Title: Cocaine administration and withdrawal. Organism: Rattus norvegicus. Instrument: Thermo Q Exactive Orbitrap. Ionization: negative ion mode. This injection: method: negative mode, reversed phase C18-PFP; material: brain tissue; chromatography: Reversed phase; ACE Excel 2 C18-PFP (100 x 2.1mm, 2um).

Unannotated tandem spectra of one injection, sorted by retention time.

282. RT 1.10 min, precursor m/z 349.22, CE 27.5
145.09 4
187.07 69
259.07 100
289.21 3
313.20 3
331.22 3

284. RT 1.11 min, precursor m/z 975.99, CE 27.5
322.94 6
503.13 2
587.26 4
604.81 6
664.88 25
707.11 6
749.36 7
767.10 9
827.17 100

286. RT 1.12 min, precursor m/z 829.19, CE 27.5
323.04 16
324.09 6
340.93 23
342.04 16
424.96 6
425.98 4
442.99 3
502.97 52
504.02 42
545.13 15
546.26 14
587.04 16
587.96 19
604.99 26
605.93 22
665.16 100
666.07 62
707.24 6
708.27 15
749.11 6
750.25 16
766.81 5
767.98 18

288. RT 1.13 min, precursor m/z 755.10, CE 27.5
273.05 4
407.95 100
409.03 4
426.00 5
488.02 2
620.04 2

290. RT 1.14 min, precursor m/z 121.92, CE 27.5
77.94 6
121.90 100

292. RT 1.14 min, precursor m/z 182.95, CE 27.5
164.94 100

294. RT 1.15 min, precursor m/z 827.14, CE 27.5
341.07 10
383.08 6
442.32 3
442.93 8
485.13 6
503.03 55
545.09 3
587.03 13
605.06 3
665.08 100
707.28 12
749.00 35
767.10 18

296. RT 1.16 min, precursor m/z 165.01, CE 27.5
121.06 2
136.94 69
138.10 4
149.01 2
164.92 100

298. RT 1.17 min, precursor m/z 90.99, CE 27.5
58.98 7
70.88 9
89.00 4
90.94 100

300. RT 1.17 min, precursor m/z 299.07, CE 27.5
166.93 100
168.02 2

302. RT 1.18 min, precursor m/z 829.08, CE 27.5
323.16 34
324.10 8
340.86 10
383.13 3
442.94 9
444.00 3
485.22 3
502.94 57
504.08 14
545.21 10
546.19 4
587.02 31
588.08 16
604.33 3
605.00 7
605.97 5
665.09 100
666.20 48
707.37 8
708.26 5
749.06 28
750.05 14
766.98 16
768.07 9
809.15 8
810.22 4

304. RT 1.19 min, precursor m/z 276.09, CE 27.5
100.92 32
114.00 25
143.06 3
144.88 3
155.97 6
160.93 76
185.97 100
216.03 10
258.01 17
